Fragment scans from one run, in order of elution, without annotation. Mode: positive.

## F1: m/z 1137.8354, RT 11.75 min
685.434; 100
686.437; 45
475.374; 32
476.374; 10
687.435; 6
477.376; 4
360.244; 3
688.450; 2
439.017; 2
142.935; 2
368.244; 2
838.840; 2
689.848; 2
519.306; 2
473.206; 2
503.148; 2
592.050; 2
228.951; 2
290.165; 2
899.764; 2

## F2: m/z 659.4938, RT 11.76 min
659.487; 100
439.204; 58
495.263; 41
607.390; 30
327.086; 10
551.327; 10
657.536; 10
434.899; 10
194.126; 10
216.920; 10
657.431; 9
383.140; 9
515.250; 9
184.887; 8
211.094; 8
475.342; 8
496.272; 8
608.395; 8
425.294; 8
436.760; 8
226.944; 7
378.238; 7
656.616; 7
484.660; 7
154.162; 7
628.886; 7
657.484; 7
657.586; 7

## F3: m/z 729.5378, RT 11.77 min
685.436; 100
686.439; 78
687.441; 24
729.528; 7
688.447; 4

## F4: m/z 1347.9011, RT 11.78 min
685.437; 100
686.440; 51
1347.884; 16
687.441; 13
688.447; 10
771.531; 7
904.950; 7
1213.670; 6
362.923; 6
465.202; 6
227.941; 6
644.425; 6
219.918; 6
473.779; 6
412.336; 6
703.461; 6
857.787; 6
925.239; 5
1114.819; 5
1020.935; 5
226.951; 5
321.195; 5
685.216; 5
1207.693; 5
365.940; 5
562.654; 5
624.380; 5
679.441; 5

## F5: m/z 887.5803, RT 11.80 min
609.266; 100
226.948; 37
549.241; 32
610.265; 31
591.248; 29
608.255; 20
533.257; 18
592.261; 17
503.223; 17
536.256; 16
550.255; 13
146.115; 13
495.551; 12
685.450; 12
565.272; 12
323.401; 11
548.271; 11
430.935; 11
869.575; 11
536.223; 10
869.519; 10
593.252; 10
437.184; 9
522.321; 9
611.267; 9
885.594; 9
534.239; 9
609.036; 9

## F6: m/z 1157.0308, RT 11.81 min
494.561; 100
495.561; 35
226.951; 18
1152.742; 17
1157.015; 17
430.922; 11
496.285; 10
583.869; 10
1154.881; 10
137.137; 9
231.902; 9
227.174; 9
1092.686; 8
302.983; 8
496.580; 8
829.534; 8
200.954; 8
205.088; 8
408.467; 8
747.265; 8
1063.435; 8
357.896; 7
203.177; 7
455.498; 7
491.457; 7
1024.832; 7
447.889; 7
702.845; 7

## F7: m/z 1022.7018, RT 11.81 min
360.234; 100
361.234; 33
362.234; 13
226.948; 9
362.938; 6
240.136; 5
363.223; 5
119.093; 5
309.762; 5
899.542; 5
273.274; 5
203.104; 5
263.129; 5
113.886; 4
742.315; 4
290.185; 4
337.174; 4
768.584; 4
1020.675; 4
373.234; 4
794.286; 4
404.904; 4
275.123; 4
329.215; 4
388.855; 4
1018.715; 4
121.099; 4
358.337; 4

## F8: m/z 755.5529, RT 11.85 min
755.548; 100
685.443; 43
711.381; 26
712.359; 26
712.395; 22
686.434; 18
303.185; 13
736.520; 13
226.953; 12
687.435; 12
175.083; 11
753.539; 11
473.727; 11
653.511; 11
344.221; 11
420.895; 11
460.488; 11
497.949; 11
575.836; 11
600.411; 11
709.433; 11
334.167; 10
359.191; 10
249.107; 10
701.472; 10
301.211; 10
379.914; 10
430.925; 10

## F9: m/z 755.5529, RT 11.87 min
755.545; 100
686.442; 10
685.429; 10
712.400; 9
752.709; 8
226.953; 8
711.370; 6
147.116; 6
447.916; 6
686.948; 5
277.139; 5
312.178; 5
491.319; 5
489.380; 5
677.829; 5
463.329; 5
164.116; 5
223.099; 4
627.408; 4
670.574; 4
713.452; 4
520.498; 4
670.514; 4
302.074; 4
707.061; 4
742.436; 4
752.415; 4
101.077; 4

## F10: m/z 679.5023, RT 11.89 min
679.496; 100
663.448; 5
591.441; 5
481.331; 5
551.360; 3
383.141; 2
677.432; 2
664.456; 2
482.334; 2
158.959; 2
440.207; 2
447.905; 2
551.321; 2
483.328; 2
309.302; 1
476.539; 1
552.367; 1
650.575; 1
650.448; 1
677.531; 1
385.881; 1
550.372; 1
677.468; 1
282.161; 1
304.029; 1
592.420; 1
641.036; 1
677.955; 1

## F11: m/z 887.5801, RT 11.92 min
887.573; 100
591.262; 89
609.271; 58
592.265; 44
531.234; 39
610.275; 28
593.265; 21
549.248; 21
608.260; 21
559.234; 19
532.241; 18
560.244; 16
548.243; 11
550.254; 11
869.556; 10
551.254; 8
611.272; 8
541.213; 6
226.955; 6
515.247; 5
870.559; 5
533.247; 5
503.246; 5
594.280; 5
536.245; 4
516.241; 4
484.226; 4
504.244; 4

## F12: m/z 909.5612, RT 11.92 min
909.554; 100
631.257; 58
555.243; 26
537.228; 25
632.253; 25
581.213; 18
226.952; 14
582.222; 13
613.245; 12
587.258; 11
588.267; 11
556.236; 10
158.969; 9
614.258; 9
498.911; 9
539.250; 9
633.263; 9
511.257; 7
430.913; 7
906.589; 7
906.690; 7
175.956; 6
538.232; 6
631.124; 6
599.233; 5
642.494; 5
297.132; 5
330.967; 5

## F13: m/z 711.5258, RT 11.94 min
711.521; 100
226.955; 12
663.460; 12
707.492; 10
708.505; 9
709.470; 8
531.331; 8
474.151; 7
116.907; 7
709.527; 7
708.612; 7
212.972; 7
671.516; 7
123.122; 6
542.000; 6
473.371; 6
518.963; 6
624.360; 6
704.950; 6
151.146; 6
188.038; 6
279.182; 6
333.751; 6
201.015; 6
381.182; 6
443.219; 6
258.276; 6
391.234; 6

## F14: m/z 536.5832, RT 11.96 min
536.579; 100
284.294; 11
285.298; 7
534.574; 5
363.289; 5
382.690; 5
159.119; 5
199.145; 5
340.355; 4
492.554; 4
533.607; 4
196.160; 4
468.062; 4
119.081; 4
157.100; 4
226.954; 4
339.343; 4
534.334; 4
534.454; 4
166.874; 3
177.918; 3
169.108; 3
346.245; 3
280.223; 3
390.709; 3
533.386; 3
442.254; 3
453.779; 3

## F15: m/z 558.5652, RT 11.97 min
558.558; 100
467.959; 12
556.438; 12
555.353; 10
308.326; 10
158.964; 9
539.955; 9
216.922; 8
226.952; 8
525.346; 8
135.009; 8
344.810; 8
122.097; 8
245.129; 8
555.389; 8
555.484; 8
496.433; 8
282.158; 7
408.338; 7
353.860; 7
357.128; 7
145.098; 7
272.156; 7
294.288; 7
314.172; 7
477.292; 7
540.886; 7
556.534; 6

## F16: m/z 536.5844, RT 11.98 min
536.577; 100
284.295; 14
326.344; 5
532.112; 5
114.129; 5
534.417; 4
200.940; 4
162.945; 4
121.098; 4
303.237; 4
222.134; 4
533.347; 4
265.952; 4
285.302; 4
450.696; 4
525.029; 4
354.375; 4
534.474; 4
256.187; 4
534.559; 4
194.113; 3
142.118; 3
147.125; 3
307.794; 3
338.250; 3
436.133; 3
232.795; 3
270.309; 3

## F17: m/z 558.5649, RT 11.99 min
226.953; 100
158.966; 85
131.117; 83
421.892; 79
328.782; 77
541.398; 72
289.302; 65
556.750; 65
420.384; 61
363.188; 59
259.764; 53
279.190; 53
475.396; 52
496.422; 52
517.513; 52
331.249; 51
316.121; 49
218.914; 48
454.345; 48
555.346; 48
133.071; 47
307.169; 47
307.266; 47
556.478; 47

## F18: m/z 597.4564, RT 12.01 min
597.448; 100
226.954; 6
595.417; 2
485.321; 2
595.489; 2
319.223; 2
337.310; 2
554.423; 2
311.285; 2
107.089; 2
429.381; 2
122.072; 2
178.124; 2
137.061; 2
491.216; 2
544.774; 2
119.078; 2
527.101; 2
182.107; 2
527.407; 2
549.219; 2
457.168; 2
196.120; 2
538.438; 2
117.076; 1
377.984; 1
594.451; 1
343.833; 1

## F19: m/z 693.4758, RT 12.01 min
465.251; 100
691.466; 84
376.843; 69
467.174; 61
158.971; 58
651.990; 58
217.102; 56
690.538; 56
148.000; 55
690.482; 52
226.953; 51
500.372; 50
340.046; 48
602.480; 48
528.235; 47
609.024; 47
663.920; 47
689.530; 47
219.758; 45
369.194; 45
500.964; 45
554.460; 45
559.430; 44
562.753; 44
691.615; 44
141.053; 43
200.949; 43
398.928; 43

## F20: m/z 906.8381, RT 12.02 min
631.250; 100
537.227; 88
581.213; 68
555.232; 66
632.251; 51
613.238; 51
587.262; 41
538.229; 39
556.240; 28
582.219; 23
588.266; 22
511.245; 19
226.954; 17
614.242; 15
571.228; 12
543.259; 11
904.561; 10
572.234; 9
903.564; 9
600.228; 9
539.223; 8
569.250; 8
362.925; 8
630.240; 7
633.256; 7
533.281; 7
570.294; 7
513.222; 7

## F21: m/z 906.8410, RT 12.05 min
631.254; 100
537.224; 81
581.213; 55
555.237; 50
587.263; 47
632.254; 41
613.242; 40
538.231; 28
511.241; 23
582.215; 18
588.268; 17
614.242; 17
556.242; 17
633.263; 9
615.240; 9
557.248; 8
903.565; 8
599.224; 7
226.952; 7
514.236; 6
634.885; 6
904.574; 6
573.238; 6
770.832; 6
583.221; 6
539.219; 6
513.235; 5
558.238; 5

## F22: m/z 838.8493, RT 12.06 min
226.950; 100
291.192; 41
585.451; 31
566.891; 26
835.719; 24
702.862; 22
107.970; 18
325.231; 18
165.985; 18
551.500; 18
563.468; 18
245.109; 17
191.155; 16
532.898; 16
585.504; 15
114.881; 15
163.118; 15
319.215; 15
135.120; 15
286.908; 14
411.339; 14
541.065; 14
226.900; 14
521.465; 14
589.450; 14
179.122; 14
472.316; 14
498.908; 14

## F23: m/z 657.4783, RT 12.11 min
589.481; 100
590.486; 42
459.327; 18
591.484; 16
655.419; 12
308.293; 11
588.528; 11
250.123; 10
655.556; 10
189.089; 9
200.078; 9
404.257; 9
492.382; 9
531.352; 9
362.920; 8
525.385; 8
559.351; 8
277.122; 8
420.467; 8
450.017; 8
172.123; 8
244.085; 8
488.878; 8
311.261; 7
397.325; 7
611.449; 7
255.207; 7
444.281; 7

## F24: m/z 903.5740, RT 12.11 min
537.227; 100
631.251; 93
555.232; 75
613.240; 55
226.951; 52
581.203; 43
903.576; 43
587.250; 36
702.864; 31
565.259; 31
625.255; 28
571.207; 27
538.262; 26
869.566; 25
901.642; 24
543.273; 24
553.220; 23
632.258; 22
630.287; 21
513.217; 21
477.238; 20
770.846; 20
900.637; 20
457.951; 19
832.918; 18
571.233; 18
599.266; 18
606.282; 18

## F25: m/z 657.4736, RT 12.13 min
589.482; 100
590.489; 28
654.500; 24
460.317; 13
591.479; 12
273.177; 10
642.820; 10
199.171; 10
655.500; 9
655.563; 9
457.380; 8
434.959; 8
214.154; 8
589.592; 8
300.202; 8
180.106; 7
254.038; 7
589.049; 7
296.963; 7
493.111; 7
168.017; 7
242.146; 7
226.954; 7
245.181; 7
311.205; 7
453.146; 7
459.296; 7
347.210; 6

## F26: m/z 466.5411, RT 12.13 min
466.535; 100
464.250; 11
463.791; 11
242.282; 10
179.813; 10
244.281; 9
452.719; 9
442.835; 9
463.416; 8
197.973; 8
296.329; 8

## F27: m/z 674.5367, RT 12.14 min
674.540; 100
671.545; 54
199.170; 52
458.364; 52
130.158; 45
672.457; 42
409.275; 41
672.647; 41
337.188; 40
245.063; 39
394.280; 39
419.317; 38
481.295; 38
209.131; 37
570.552; 37
577.375; 37
523.467; 36
609.826; 36
399.327; 35
473.836; 34
568.486; 34
129.983; 34
509.446; 34
534.337; 34
659.631; 34
671.468; 34
384.001; 33
504.327; 33

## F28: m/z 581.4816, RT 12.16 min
581.475; 100
493.420; 23
362.926; 22
325.218; 17
239.163; 16
578.354; 12
158.962; 10
579.345; 8
579.838; 8
303.240; 8
575.490; 8
336.915; 8
310.309; 8
524.417; 8
282.277; 8
429.236; 8
577.875; 8
118.079; 8
407.202; 7
536.398; 7
571.397; 7
578.828; 7
137.098; 7
229.952; 7
548.305; 7
311.969; 7
494.429; 7
225.238; 7

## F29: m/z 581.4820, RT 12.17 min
581.474; 100
493.421; 31
494.427; 16
111.048; 7
564.593; 7
579.626; 6
493.064; 6
311.935; 6
301.211; 5
326.202; 5
492.565; 5
142.939; 5
177.010; 5
294.941; 5
412.342; 5
447.897; 5
464.530; 5
483.530; 5
204.083; 5
239.164; 5
282.310; 5
328.153; 5
240.169; 5
482.550; 5
578.859; 5
107.974; 5
129.128; 5
475.203; 5

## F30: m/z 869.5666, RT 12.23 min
869.560; 100
591.265; 57
533.257; 29
592.265; 27
593.270; 24
587.252; 16
866.633; 16
867.607; 15
867.708; 11
865.762; 10
865.630; 8
99.859; 8
865.692; 8
530.883; 8
867.831; 8
234.981; 8
249.174; 8
498.924; 8
301.214; 7
424.177; 7
267.240; 7
576.257; 7
158.961; 7
578.127; 7
866.499; 7
226.953; 7
363.280; 6
700.330; 6

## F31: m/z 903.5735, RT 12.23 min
537.225; 100
631.254; 74
555.234; 46
591.263; 38
581.216; 35
869.562; 35
903.571; 33
587.269; 27
770.855; 22
613.252; 22
511.264; 21
226.954; 20
623.256; 20
871.573; 19
563.228; 19
533.255; 19
565.244; 17
901.677; 16
538.247; 15
661.258; 15
626.245; 15
606.260; 15
566.896; 14
348.210; 14
528.735; 14
901.630; 14
634.874; 13
629.339; 13

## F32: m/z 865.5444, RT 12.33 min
591.565; 100
587.525; 58
533.526; 53
592.562; 50
593.577; 49
613.774; 42
582.306; 37
863.045; 36
635.197; 36
862.090; 35
431.136; 32
467.388; 32
500.771; 29
862.916; 29
589.529; 28
195.204; 27
227.074; 27
545.621; 27
159.050; 26
237.273; 26
383.789; 26
395.470; 25
567.168; 25
612.781; 25
165.186; 24
409.444; 24
597.809; 24
494.802; 24

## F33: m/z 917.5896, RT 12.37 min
579.556; 100
639.610; 99
607.562; 66
548.523; 37
159.042; 37
581.572; 37
580.577; 36
643.562; 31
553.570; 28
227.071; 27
503.505; 26
566.530; 24
608.567; 23
799.978; 21
446.483; 21
520.537; 20
591.575; 20
641.593; 20
582.522; 20
859.011; 19
595.656; 19
322.163; 19
364.283; 19
465.440; 19
545.692; 19
565.536; 19
494.813; 18
447.480; 18

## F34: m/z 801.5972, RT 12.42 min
227.067; 100
159.047; 60
431.138; 55
388.970; 41
799.059; 38
685.816; 38
533.152; 36
363.113; 36
583.123; 35
229.150; 34
787.580; 34
798.197; 33
133.056; 32
564.668; 31
798.437; 31
466.764; 29
601.163; 29
700.803; 28
515.525; 28
561.164; 28
667.873; 28
227.760; 27
250.308; 27
523.871; 27
577.623; 27
689.948; 27
712.732; 27
516.258; 27

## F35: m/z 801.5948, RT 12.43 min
227.066; 100
800.078; 85
159.043; 82
800.024; 74
798.151; 70
798.923; 68
799.971; 68
752.959; 63
253.244; 62
299.215; 62
136.178; 58
620.607; 58
237.230; 57
291.341; 57
798.040; 57
425.465; 56
460.276; 55
583.677; 55
108.141; 54
295.333; 54
375.199; 54
565.421; 54
675.768; 54
686.747; 54
459.102; 51
752.604; 51
431.138; 50
494.817; 50

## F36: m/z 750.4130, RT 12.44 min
709.743; 100
711.749; 79
710.747; 68
712.749; 22
494.824; 16
653.655; 14
263.142; 12
617.822; 12
159.052; 11
189.188; 11
710.660; 11
522.692; 10
516.263; 10
747.800; 10
288.308; 10
451.748; 10
175.044; 10
699.935; 10
747.147; 10
748.241; 10
736.336; 9
381.429; 9
513.562; 9
451.401; 9
495.826; 9
685.794; 9
693.693; 9
210.117; 9

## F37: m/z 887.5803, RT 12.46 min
591.564; 100
609.580; 58
592.568; 33
531.513; 32
608.571; 27
549.522; 26
532.508; 25
610.589; 22
559.520; 20
593.571; 15
494.816; 12
550.535; 10
227.066; 10
611.568; 9
515.517; 9
548.523; 8
521.524; 8
594.568; 8
476.504; 8
560.534; 8
536.506; 7
870.006; 7
884.138; 7
607.581; 7
561.519; 7
363.114; 6
885.114; 6
551.531; 6

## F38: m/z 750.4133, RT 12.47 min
709.747; 100
711.741; 49
710.746; 31
712.746; 19
693.705; 8
695.698; 8
227.062; 7
477.187; 6
713.750; 6
431.129; 6
466.776; 5
77.997; 5
748.139; 5
159.037; 5
244.301; 5
580.287; 5
747.907; 5
475.194; 4
389.135; 4
517.612; 4
632.746; 4
686.951; 4
189.199; 4
343.390; 4
441.383; 4
514.690; 4
712.654; 4
602.668; 4

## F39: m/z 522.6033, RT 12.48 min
520.861; 100
332.065; 75
338.359; 71
227.076; 68
296.200; 68
157.120; 65
189.898; 65
398.085; 65
443.792; 65
157.173; 64
371.356; 64
321.026; 63
488.931; 63
124.137; 61
303.137; 61
323.287; 61
451.897; 61
320.943; 60
409.280; 59
492.433; 57
281.330; 56
366.331; 56
449.159; 56
456.475; 56
479.561; 56
497.535; 56
519.812; 56
217.041; 55

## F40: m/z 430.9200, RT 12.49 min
227.068; 100
159.045; 14
228.084; 13
91.023; 9
153.856; 8
93.061; 7
161.050; 7
363.107; 7
363.186; 6

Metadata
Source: Cyanobacteria
Mass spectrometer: maXis
Study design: A collection of cyanobacterial samples (plate 31) analysed by LC-MS/MS on a maXis instrument for GNPS molecular networking. Runs are fractions or extracts of different cyanobacterial strains, with no designed comparison between conditions.
Method: maXis instrument
Dataset: Cyanobacterial collection Plate31
